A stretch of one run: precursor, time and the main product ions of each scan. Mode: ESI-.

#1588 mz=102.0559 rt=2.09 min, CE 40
Mz = [73.029, 74.888, 102.056]
int = [596, 68, 1000]

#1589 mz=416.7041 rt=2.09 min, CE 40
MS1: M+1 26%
Mz = [78.959, 99.926, 107.077, 116.928, 199.851, 216.854, 216.878, 304.288, 394.965]
int = [31, 38, 23, 399, 564, 1000, 30, 23, 25]

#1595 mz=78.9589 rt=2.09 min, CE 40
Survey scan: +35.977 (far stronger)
Mz = [78.919, 78.959]
int = [106, 1000]

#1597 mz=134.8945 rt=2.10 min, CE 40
Mz = [93.034, 99.926, 107.050, 134.895]
int = [12, 37, 12, 1000]

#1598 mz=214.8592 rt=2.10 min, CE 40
Mz = [99.926, 114.934, 116.928, 197.857, 214.859]
int = [23, 366, 394, 1000, 698]

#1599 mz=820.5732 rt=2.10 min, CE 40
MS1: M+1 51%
Mz = [71.014, 78.959, 89.906, 96.969, 106.938, 125.001, 149.986, 152.995, 163.017, 179.011, 255.233, 281.249, 304.272, 419.255, 445.273, 699.501]
int = [59, 883, 31, 50, 31, 460, 37, 108, 72, 121, 1000, 959, 98, 185, 104, 78]

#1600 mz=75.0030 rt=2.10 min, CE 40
Mz = [51.759, 63.316]
int = [788, 1000]

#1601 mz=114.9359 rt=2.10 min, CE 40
Mz = [71.050, 97.029, 97.931, 114.934]
int = [27, 5, 205, 1000]

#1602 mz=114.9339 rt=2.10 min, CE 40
Mz = [55.012, 71.050, 97.931, 99.926, 114.934]
int = [5, 20, 208, 8, 1000]

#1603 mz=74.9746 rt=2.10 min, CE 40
Mz = [75.009]
int = [1000]

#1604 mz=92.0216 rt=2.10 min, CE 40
Mz = [59.967, 60.967, 74.991, 75.990, 75.994, 92.021]
int = [63, 75, 238, 1000, 149, 151]

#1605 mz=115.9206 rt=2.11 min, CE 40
Mz = [99.926, 115.921]
int = [1000, 321]

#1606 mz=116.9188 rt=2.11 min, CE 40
Mz = [99.926]
int = [1000]

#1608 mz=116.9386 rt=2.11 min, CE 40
Mz = [99.926]
int = [1000]

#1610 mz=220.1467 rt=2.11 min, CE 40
Mz = [72.954, 108.019, 117.928, 118.927, 121.979, 148.053, 167.920, 202.851, 205.123, 220.147]
int = [8, 8, 22, 11, 9, 61, 8, 50, 230, 1000]

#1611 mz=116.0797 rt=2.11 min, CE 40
Mz = [99.926]
int = [1000]

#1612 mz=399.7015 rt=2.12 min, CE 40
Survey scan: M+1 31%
Mz = [99.926, 116.928, 199.851, 399.701]
int = [80, 24, 1000, 74]

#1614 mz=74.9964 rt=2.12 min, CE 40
Mz = [66.164, 67.277, 68.466]
int = [900, 858, 1000]

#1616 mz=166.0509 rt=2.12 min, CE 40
Mz = [68.996, 79.957, 80.965, 166.054]
int = [28, 555, 34, 1000]

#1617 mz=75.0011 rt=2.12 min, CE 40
Mz = [75.009]
int = [1000]

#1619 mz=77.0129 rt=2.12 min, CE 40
Mz = [59.985, 61.964, 77.013]
int = [977, 93, 1000]

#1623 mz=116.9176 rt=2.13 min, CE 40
Mz = [99.926]
int = [1000]

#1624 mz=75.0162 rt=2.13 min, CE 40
Mz = [75.009]
int = [1000]

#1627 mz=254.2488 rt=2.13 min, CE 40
Mz = [62.964, 80.975, 92.048, 152.123, 166.054, 231.872, 254.249]
int = [41, 52, 29, 33, 91, 69, 1000]

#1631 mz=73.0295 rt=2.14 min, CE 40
Mz = [71.014, 73.029]
int = [10, 1000]

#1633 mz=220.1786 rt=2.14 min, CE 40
Mz = [55.036, 55.039, 117.928, 118.926, 148.053, 202.851, 205.123, 220.179]
int = [12, 12, 18, 13, 63, 57, 355, 1000]

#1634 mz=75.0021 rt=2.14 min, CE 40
Mz = [61.288]
int = [1000]

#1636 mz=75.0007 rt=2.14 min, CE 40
Mz = [59.967]
int = [1000]

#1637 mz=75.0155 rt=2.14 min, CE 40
Mz = [59.967, 66.915]
int = [1000, 827]

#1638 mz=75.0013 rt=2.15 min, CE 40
Mz = [59.967]
int = [1000]

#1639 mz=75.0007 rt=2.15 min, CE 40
Mz = [59.967]
int = [1000]

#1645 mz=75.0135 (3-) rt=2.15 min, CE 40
Mz = [54.798, 68.805, 79.587, 90.849, 100.609, 155.558, 210.714]
int = [1000, 842, 927, 943, 988, 928, 967]

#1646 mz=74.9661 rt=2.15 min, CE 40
Mz = [193.486, 200.314, 201.910, 295.140, 464.736, 469.013, 552.149, 778.445, 1415.719]
int = [703, 744, 739, 753, 837, 929, 776, 1000, 823]

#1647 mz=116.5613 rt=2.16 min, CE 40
Mz = [99.926]
int = [1000]

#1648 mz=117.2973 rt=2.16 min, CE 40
Mz = [99.926, 100.926]
int = [1000, 195]

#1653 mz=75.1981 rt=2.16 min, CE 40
Mz = [55.203, 64.850, 65.482]
int = [1000, 794, 828]

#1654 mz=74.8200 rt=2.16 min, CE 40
Mz = [54.748, 55.668, 60.800, 63.913, 68.186]
int = [948, 828, 948, 1000, 902]

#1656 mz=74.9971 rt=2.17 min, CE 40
Mz = [59.123]
int = [1000]

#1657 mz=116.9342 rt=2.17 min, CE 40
Mz = [99.926]
int = [1000]

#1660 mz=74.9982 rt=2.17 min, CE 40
Mz = [56.073, 59.967, 65.247]
int = [433, 1000, 523]

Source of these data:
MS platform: Thermo Q Exactive HF-X Orbitrap
Method: data-dependent MS/MS, negative mode
Run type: pooled QC
Run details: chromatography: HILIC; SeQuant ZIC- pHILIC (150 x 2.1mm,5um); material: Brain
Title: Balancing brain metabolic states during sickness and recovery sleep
